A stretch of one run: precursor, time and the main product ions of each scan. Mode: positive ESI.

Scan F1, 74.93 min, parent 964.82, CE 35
  299.3024 31
  651.4832 43
  735.3687 46
  745.1801 56
  749.8524 24
  768.6841 33
  915.1163 53
  932.1670 100
  946.1249 67
  947.2680 59

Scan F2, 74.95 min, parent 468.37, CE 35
  144.8690 63
  247.2468 87
  265.2012 78
  271.3378 100
  307.1300 43
  349.2974 24
  391.3416 96
  425.4832 25
  450.3993 90
  451.2898 43

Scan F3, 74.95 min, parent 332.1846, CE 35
  112.0621 8
  128.0931 5
  187.0620 8
  192.1576 4
  229.1315 5
  314.2105 100

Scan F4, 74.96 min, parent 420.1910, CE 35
  360.1913 12
  402.1598 100
  405.3106 35

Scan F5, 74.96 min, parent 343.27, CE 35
  258.1410 3
  325.2498 100

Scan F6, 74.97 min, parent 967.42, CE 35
  377.2552 100
  426.1548 28
  445.9810 20
  667.6600 60
  782.3030 76
  843.1645 46
  869.5904 81
  892.3873 82
  909.7010 75
  921.5750 36

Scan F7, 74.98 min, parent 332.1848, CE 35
  111.9858 9
  128.0659 4
  187.1065 9
  192.1175 3
  229.1366 6
  314.2032 100

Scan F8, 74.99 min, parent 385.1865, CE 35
  272.1260 100
  367.3193 5

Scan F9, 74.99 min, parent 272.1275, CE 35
  134.9121 4
  136.0125 4
  201.0321 42
  202.0050 100
  255.2314 6

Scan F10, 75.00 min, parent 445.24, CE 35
  332.2745 100
  427.4893 4

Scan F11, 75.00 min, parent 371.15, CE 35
  307.1894 57
  311.3237 4
  339.1187 100
  343.2456 22
  353.3347 18

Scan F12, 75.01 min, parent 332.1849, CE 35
  111.9832 8
  128.1184 4
  187.0895 8
  192.1060 5
  229.1158 8
  314.2448 100

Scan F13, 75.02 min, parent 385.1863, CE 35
  114.0169 5
  272.1398 100
  367.4033 7

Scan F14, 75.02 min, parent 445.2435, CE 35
  332.2191 100
  426.4825 3

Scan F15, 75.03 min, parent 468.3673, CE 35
  144.8861 42
  173.0165 15
  203.9724 15
  272.3322 34
  289.2077 18
  338.0131 21
  409.4146 28
  423.2087 25
  451.2771 100
  452.9566 20

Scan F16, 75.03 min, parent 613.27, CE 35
  241.1907 48
  253.1791 17
  355.2239 25
  373.2485 100
  388.3968 19
  406.2783 21
  432.2280 11
  568.5888 13
  594.6863 13
  595.2956 23

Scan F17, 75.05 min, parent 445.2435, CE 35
  332.2847 100
  427.2545 5

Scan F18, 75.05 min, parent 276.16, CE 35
  134.9236 81
  161.0472 16
  174.9863 9
  176.9453 5
  202.9933 100
  258.1565 3

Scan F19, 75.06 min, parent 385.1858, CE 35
  272.1554 100
  353.1935 9
  367.3374 8

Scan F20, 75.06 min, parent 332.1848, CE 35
  111.9067 5
  112.9352 5
  128.1335 5
  187.1695 4
  187.9143 4
  193.1294 3
  230.1436 5
  315.3179 100

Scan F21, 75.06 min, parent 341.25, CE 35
  245.1074 4
  247.3138 4
  305.1744 6
  309.1433 13
  323.2831 100

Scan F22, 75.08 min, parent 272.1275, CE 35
  134.9713 4
  201.0511 100
  203.1129 3

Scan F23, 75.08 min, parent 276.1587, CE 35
  135.0155 75
  161.0692 15
  173.0013 3
  174.9241 3
  203.0177 100

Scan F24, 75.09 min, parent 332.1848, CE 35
  111.9907 5
  127.9505 4
  187.1687 4
  229.0824 5
  314.1993 31
  315.1854 100

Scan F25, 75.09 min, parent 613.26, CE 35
  241.2797 37
  253.2165 11
  355.1763 27
  373.2750 100
  387.3101 5
  388.2923 11
  406.3207 9
  581.3597 5
  594.4079 9
  595.3517 16

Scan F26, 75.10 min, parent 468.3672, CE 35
  163.0790 36
  265.2516 58
  271.3047 50
  289.0580 32
  307.2704 34
  321.0613 53
  335.2722 37
  451.1915 100
  455.2195 32
  460.0878 69

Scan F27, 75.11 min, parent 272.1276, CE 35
  134.9914 4
  201.0687 100

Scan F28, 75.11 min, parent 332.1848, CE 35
  111.9831 10
  128.0121 6
  187.0524 8
  188.1543 3
  192.0833 6
  229.0633 6
  314.2108 100
  315.2025 64

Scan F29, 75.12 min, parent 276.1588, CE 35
  134.9858 70
  161.0671 17
  174.9548 7
  202.9822 100
  258.1833 4

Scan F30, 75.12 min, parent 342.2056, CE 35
  154.0521 10
  161.0350 23
  168.1543 10
  229.1730 25
  239.1397 13
  257.0995 100
  293.1382 6
  306.1347 6
  323.2899 77
  324.3237 63

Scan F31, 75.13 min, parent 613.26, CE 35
  241.2430 35
  253.1390 10
  355.2290 24
  373.2455 100
  388.3440 19
  406.4002 7
  430.2565 10
  432.2719 6
  581.2591 6
  595.1334 29

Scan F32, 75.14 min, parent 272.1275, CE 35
  135.0444 4
  201.0651 100

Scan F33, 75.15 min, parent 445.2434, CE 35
  332.2284 60
  333.2862 100
  428.2158 7

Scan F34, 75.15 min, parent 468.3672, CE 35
  161.0101 19
  237.1806 20
  272.2522 28
  289.1183 24
  394.3350 20
  410.4164 20
  424.3787 27
  437.4058 26
  438.3293 34
  451.2787 100

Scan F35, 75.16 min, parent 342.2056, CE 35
  154.0347 11
  161.0495 16
  167.9466 8
  229.1803 10
  239.1110 9
  257.2032 100
  310.2843 5
  310.9776 10
  314.1429 6
  325.3416 5

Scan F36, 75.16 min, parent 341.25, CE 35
  187.0617 3
  304.9965 4
  309.2457 17
  323.2855 100

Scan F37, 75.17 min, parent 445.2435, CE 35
  243.2485 6
  308.9514 4
  332.3975 57
  333.2729 100
  428.3131 15
  429.2414 5
  432.1044 4

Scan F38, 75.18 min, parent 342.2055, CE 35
  143.0714 7
  161.0833 12
  168.1191 7
  229.0803 17
  257.0895 100
  293.1353 9
  296.2574 8
  314.9803 7
  323.7498 22
  325.0637 12

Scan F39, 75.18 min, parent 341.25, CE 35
  247.1850 4
  295.2744 4
  305.3180 4
  309.2465 14
  323.2520 100

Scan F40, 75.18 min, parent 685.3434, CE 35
  304.1620 8
  340.0377 5
  354.1897 100
  466.3252 6
  571.8972 11
  589.2790 6
  626.6613 6
  627.9188 16
  643.2794 11
  666.9308 15

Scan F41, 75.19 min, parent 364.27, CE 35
  201.1203 34
  227.0970 100
  250.9708 37
  277.2187 34
  305.3138 56
  323.1411 23
  333.3934 38
  346.3405 96
  355.1967 39
  355.8140 25

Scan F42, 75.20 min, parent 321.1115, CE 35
  102.9858 8
  130.9803 3
  134.9957 14
  148.9284 63
  161.0598 100
  199.0260 6
  263.2282 25
  289.3188 4
  291.2072 49

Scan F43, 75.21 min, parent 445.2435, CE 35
  332.2279 71
  333.3170 100
  428.2975 7

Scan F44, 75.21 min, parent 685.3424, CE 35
  354.2853 100
  571.9439 13
  573.3774 3
  667.3338 5

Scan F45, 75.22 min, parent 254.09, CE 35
  94.9554 28
  128.9250 37
  151.0510 100
  151.8850 26
  153.0386 24
  210.8426 19
  218.2408 37
  236.2645 94
  237.1842 17
  239.2420 30

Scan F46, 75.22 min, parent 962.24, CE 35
  415.8842 44
  424.0123 17
  638.1215 43
  644.3378 13
  655.9390 58
  733.2928 13
  874.5637 19
  903.0867 100
  944.4774 75

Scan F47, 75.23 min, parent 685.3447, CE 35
  354.2611 100
  572.3681 5
  666.6452 4
  667.4102 4

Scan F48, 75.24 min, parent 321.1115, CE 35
  131.0794 8
  135.0212 9
  149.0096 36
  160.9837 100
  199.0965 5
  261.1547 3
  263.1729 13
  291.1134 42
  293.1574 3

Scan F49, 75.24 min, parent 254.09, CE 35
  128.9109 9
  150.9669 100
  151.9752 27
  169.1300 11
  176.1207 8
  197.0603 8
  235.1508 28
  236.0717 31
  238.2130 25
  251.1573 9

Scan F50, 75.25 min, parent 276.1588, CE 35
  134.9431 60
  135.9701 45
  161.0882 10
  162.0262 12
  176.0571 3
  202.9833 46
  204.0581 100
  235.2856 15
  245.2191 3
  259.2402 9

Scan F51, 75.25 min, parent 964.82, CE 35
  259.9763 37
  378.0029 17
  593.7245 13
  685.1423 9
  714.6859 20
  755.2568 44
  757.9178 100
  782.3813 8
  791.9139 28
  889.5614 29

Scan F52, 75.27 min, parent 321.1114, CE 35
  131.0411 6
  134.9777 9
  149.0059 34
  161.0927 100
  199.0701 6
  263.2223 12
  291.2008 32
  303.2020 4

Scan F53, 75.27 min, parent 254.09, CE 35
  85.9718 10
  151.0609 54
  151.9407 47
  157.0564 34
  183.0289 10
  205.8539 13
  211.2038 12
  213.1101 12
  217.0079 10
  236.0485 100

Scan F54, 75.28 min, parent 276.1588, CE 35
  135.0252 53
  135.9331 48
  161.0520 10
  161.9688 12
  176.0876 8
  203.0119 41
  204.0829 100
  221.0915 5
  235.1949 17
  259.1813 10

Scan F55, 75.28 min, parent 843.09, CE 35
  347.1876 59
  416.2780 80
  446.0853 75
  465.1616 94
  559.6691 100
  612.2357 75
  684.4706 68
  710.4846 50
  784.4000 53
  824.0723 90

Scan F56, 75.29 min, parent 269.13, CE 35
  172.1069 4
  213.1603 8
  224.1042 62
  226.2036 22
  227.2391 4
  237.1499 17
  241.1192 100
  251.1732 46
  252.1131 40
  254.2024 27

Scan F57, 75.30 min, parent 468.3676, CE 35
  145.1185 27
  164.9470 26
  180.8688 36
  193.0058 24
  245.1463 32
  247.2716 100
  391.2414 65
  404.4531 24
  441.3676 25
  451.3849 39

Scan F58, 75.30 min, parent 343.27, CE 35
  325.2834 100

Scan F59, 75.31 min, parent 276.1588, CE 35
  135.0133 77
  136.0415 46
  158.1434 4
  161.0034 7
  162.0267 16
  202.8830 36
  204.0684 100
  235.1166 34
  259.1472 6

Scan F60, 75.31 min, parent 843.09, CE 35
  512.4223 42
  586.6450 64
  603.8086 36
  628.2127 38
  691.2030 60
  702.5596 97
  729.5453 100
  741.7729 39
  799.4218 57
  806.1869 50

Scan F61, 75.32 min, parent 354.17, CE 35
  226.9881 94
  254.9774 20
  261.2496 16
  294.2509 22
  313.3129 38
  317.9296 15
  330.9684 41
  335.2582 100
  336.3458 88
  338.7270 18

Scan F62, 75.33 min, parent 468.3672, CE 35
  145.0722 54
  148.9483 59
  189.0865 60
  215.1600 67
  247.2316 100
  279.0094 56
  391.3788 54
  432.8071 61
  450.4118 81
  459.0385 46

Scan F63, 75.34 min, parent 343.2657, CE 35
  325.2502 100

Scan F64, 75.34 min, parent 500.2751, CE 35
  267.1171 4
  285.2880 10
  359.3405 48
  428.4552 3
  438.9100 7
  451.5079 3
  482.1974 100
  483.1687 5

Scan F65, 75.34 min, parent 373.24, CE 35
  181.0149 15
  219.1725 9
  263.1043 11
  271.2321 17
  279.3093 30
  281.1190 20
  327.2208 18
  337.0959 12
  341.2289 14
  355.2495 100

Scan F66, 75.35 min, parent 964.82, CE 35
  396.0582 41
  506.8819 53
  682.5862 49
  724.8294 34
  801.0148 36
  851.5674 75
  896.8071 40
  920.8876 48
  931.9675 100
  946.3489 35

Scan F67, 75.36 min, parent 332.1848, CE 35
  111.9875 8
  127.9507 5
  187.1169 7
  192.1678 6
  229.0060 7
  314.1977 100

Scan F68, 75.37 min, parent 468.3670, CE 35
  144.8978 45
  173.0260 23
  247.2630 63
  248.8062 21
  265.1100 53
  279.2983 28
  335.1506 19
  355.2704 27
  391.3806 56
  450.1750 100

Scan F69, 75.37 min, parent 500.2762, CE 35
  267.1560 4
  359.3217 35
  439.2320 4
  482.2435 100

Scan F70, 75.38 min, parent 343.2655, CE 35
  325.3646 100

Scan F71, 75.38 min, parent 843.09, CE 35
  457.4113 45
  599.4740 34
  650.4277 70
  661.4062 100
  728.9860 70
  742.2650 35
  774.8705 44
  808.6470 36
  814.4587 43
  824.3492 97

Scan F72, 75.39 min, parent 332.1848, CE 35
  111.9445 6
  127.9224 4
  187.0415 8
  192.1299 3
  229.0848 6
  314.1799 100

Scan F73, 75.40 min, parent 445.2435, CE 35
  332.2366 100

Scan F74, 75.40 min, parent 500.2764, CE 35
  267.2852 4
  285.2672 4
  359.3252 36
  387.2776 3
  439.4243 6
  482.3140 100

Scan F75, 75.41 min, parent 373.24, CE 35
  152.9376 15
  187.0548 11
  245.1321 12
  257.0591 14
  265.1765 6
  279.0088 16
  295.3138 8
  332.1879 9
  355.3175 100
  358.4002 11

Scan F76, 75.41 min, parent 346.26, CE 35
  167.0853 5
  235.1637 11
  253.2312 6
  293.2787 12
  297.1351 7
  311.0610 4
  315.2666 6
  328.3250 100
  329.1089 17
  336.8651 4

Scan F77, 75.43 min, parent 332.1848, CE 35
  111.9637 9
  127.9744 5
  187.1244 8
  192.1405 5
  229.0239 7
  314.2119 100

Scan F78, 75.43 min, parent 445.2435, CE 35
  332.2728 100
  427.0323 4

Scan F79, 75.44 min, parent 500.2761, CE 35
  175.9138 4
  201.9550 5
  267.7911 4
  359.1746 16
  360.3424 27
  381.1207 6
  439.1903 8
  440.2368 5
  482.3419 20
  483.2701 100

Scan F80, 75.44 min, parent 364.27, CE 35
  163.9150 8
  227.0991 100
  277.2663 7
  285.8337 6
  320.3101 5
  323.0569 5
  328.7629 8
  333.3398 8
  346.1453 22
  347.1691 5

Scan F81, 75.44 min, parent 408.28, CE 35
  213.0938 14
  295.0392 18
  348.2746 13
  355.2223 11
  358.8291 20
  372.3365 24
  377.3122 72
  390.3089 100
  391.1414 31
  394.1230 14

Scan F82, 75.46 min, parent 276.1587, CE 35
  134.9701 84
  160.9897 10
  175.0278 6
  202.9850 100
  258.2224 3

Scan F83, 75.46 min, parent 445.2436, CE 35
  332.2773 100
  427.3106 4

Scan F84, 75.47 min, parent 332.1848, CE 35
  112.8935 8
  129.0845 4
  188.1196 5
  192.1972 4
  205.9629 4
  230.1324 4
  231.0484 4
  287.2246 4
  315.1521 100

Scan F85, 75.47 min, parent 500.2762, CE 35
  267.2531 5
  285.3360 6
  286.3186 7
  329.1218 3
  359.3124 31
  360.3351 36
  430.7438 6
  482.2383 45
  483.2219 100

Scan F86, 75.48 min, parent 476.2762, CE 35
  335.3493 56
  415.2185 11
  458.2537 100

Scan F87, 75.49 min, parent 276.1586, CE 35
  134.9214 63
  161.0508 14
  174.9669 7
  203.0805 100
  258.1208 7

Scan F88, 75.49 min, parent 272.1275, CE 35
  135.0235 6
  201.0125 100

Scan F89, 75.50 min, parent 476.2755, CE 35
  335.3148 47
  415.1280 7
  433.1588 3
  458.1818 100

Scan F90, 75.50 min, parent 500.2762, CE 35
  285.2672 5
  359.3170 24
  360.3958 27
  482.2505 39
  483.2972 100

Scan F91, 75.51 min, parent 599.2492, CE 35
  440.3998 9
  464.3502 100
  553.3624 6
  555.5282 6
  569.7641 4
  570.8982 15
  571.5527 51
  581.3340 76

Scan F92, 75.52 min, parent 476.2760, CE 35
  335.3657 47
  415.3222 9
  458.2438 100

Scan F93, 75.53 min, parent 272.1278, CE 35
  173.0378 4
  201.0904 100
  203.1787 3

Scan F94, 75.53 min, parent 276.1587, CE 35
  135.0113 56
  160.9831 11
  175.0289 9
  203.0867 100
  230.1327 4
  258.1658 12

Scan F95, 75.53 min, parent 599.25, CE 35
  343.2563 4
  440.2152 6
  464.2161 100
  570.4069 6
  571.3977 40
  580.4678 4
  581.3990 54
  582.3572 4

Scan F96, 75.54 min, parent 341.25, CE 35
  305.2685 6
  323.2709 100

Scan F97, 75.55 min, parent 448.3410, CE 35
  156.9674 51
  189.0213 50
  203.1160 38
  263.3234 36
  269.3174 100
  287.2866 34
  305.2558 52
  374.7506 43
  388.8214 35
  430.4434 75

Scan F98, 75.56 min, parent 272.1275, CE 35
  135.0271 4
  201.0267 100
  203.0667 3

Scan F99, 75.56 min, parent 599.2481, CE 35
  440.4243 6
  464.2443 100
  569.4673 4
  570.5755 8
  571.4627 45
  581.2761 63
  582.2838 3
  584.1857 3

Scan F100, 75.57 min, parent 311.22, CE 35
  253.2051 6
  269.2458 3
  275.2127 12
  293.1811 100

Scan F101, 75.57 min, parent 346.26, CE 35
  233.2155 7
  275.2862 16
  285.2589 10
  293.3609 24
  311.3087 9
  318.2480 10
  327.7086 22
  328.3923 100
  329.1940 8
  336.7892 13

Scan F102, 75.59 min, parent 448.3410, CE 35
  143.1314 47
  171.0630 63
  175.0883 42
  185.0009 56
  203.1743 52
  269.2397 47
  287.2226 36
  305.0685 100
  319.2353 82
  430.2618 40

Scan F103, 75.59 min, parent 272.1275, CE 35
  135.0117 9
  173.0289 4
  175.1081 4
  200.9908 100
  203.0560 3

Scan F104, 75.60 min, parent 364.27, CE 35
  107.0205 24
  135.1396 24
  185.1730 11
  227.0151 69
  255.0449 11
  328.3732 13
  336.1649 11
  346.2084 100
  347.0849 14
  350.2862 25

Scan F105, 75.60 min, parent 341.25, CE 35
  247.3041 7
  304.3309 5
  305.3366 10
  322.2530 10
  323.3298 100

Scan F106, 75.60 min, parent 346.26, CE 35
  211.1493 14
  261.1469 25
  275.1821 20
  293.2933 17
  298.3422 45
  310.2632 15
  311.1613 15
  318.1875 20
  328.2775 100
  329.2350 22

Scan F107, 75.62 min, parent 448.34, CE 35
  157.0836 27
  171.1095 28
  185.1949 69
  203.2263 33
  243.2169 28
  269.2387 100
  287.3564 36
  305.3634 55
  319.3352 43
  389.3425 44

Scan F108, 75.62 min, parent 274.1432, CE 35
  135.0507 11
  175.1256 4
  201.0889 100

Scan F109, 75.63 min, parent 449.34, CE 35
  157.0187 73
  184.9486 79
  189.1525 35
  198.8201 38
  269.3124 100
  270.2238 61
  291.0305 46
  304.9382 51
  389.4587 46
  431.3768 37

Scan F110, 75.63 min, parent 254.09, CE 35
  128.8753 11
  151.0110 100
  152.0306 13
  179.9000 11
  218.1945 20
  225.1695 27
  226.1401 11
  235.1619 58
  236.0836 44
  239.1254 15

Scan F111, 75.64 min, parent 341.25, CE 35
  247.2129 3
  295.2012 3
  305.3404 6
  322.3469 13
  323.3147 100

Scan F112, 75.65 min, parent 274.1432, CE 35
  135.0107 10
  173.0401 4
  175.0910 5
  201.0226 100

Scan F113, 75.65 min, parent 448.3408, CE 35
  157.0538 34
  185.1628 49
  199.0708 48
  203.1880 48
  245.2629 44
  269.2844 100
  287.3125 38
  305.2607 49
  319.3684 26
  389.3156 33

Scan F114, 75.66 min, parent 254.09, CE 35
  151.0045 100
  151.9189 46
  210.0960 24
  218.0709 28
  225.1047 31
  226.1067 22
  235.1540 30
  236.2122 69
  237.2956 18
  239.2042 38

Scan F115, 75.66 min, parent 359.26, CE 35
  133.0097 3
  194.8863 5
  207.2215 3
  218.7458 4
  251.1896 14
  265.1675 6
  315.3844 3
  323.2373 7
  327.1178 5
  341.2268 100

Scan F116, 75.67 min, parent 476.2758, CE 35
  244.1688 4
  262.2054 8
  336.2805 46
  416.4357 6
  431.4086 3
  433.4696 4
  445.1927 4
  459.2578 100
  460.2971 7
  468.3465 7

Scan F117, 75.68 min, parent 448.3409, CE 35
  156.9878 58
  163.0472 52
  185.1339 62
  189.1463 49
  203.1485 85
  245.2653 71
  269.2912 86
  287.3502 100
  305.2038 85
  389.3072 86

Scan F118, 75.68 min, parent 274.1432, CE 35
  134.9686 11
  136.0389 4
  175.0378 4
  176.0577 6
  201.0999 49
  202.0241 100
  257.0649 4

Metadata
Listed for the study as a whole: food metagenome, blank sample
MS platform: LTQ-FT (Thermo Fisher Scientific)
Sample: food: Pork sausage Vienna; organism: food metagenome
Dataset: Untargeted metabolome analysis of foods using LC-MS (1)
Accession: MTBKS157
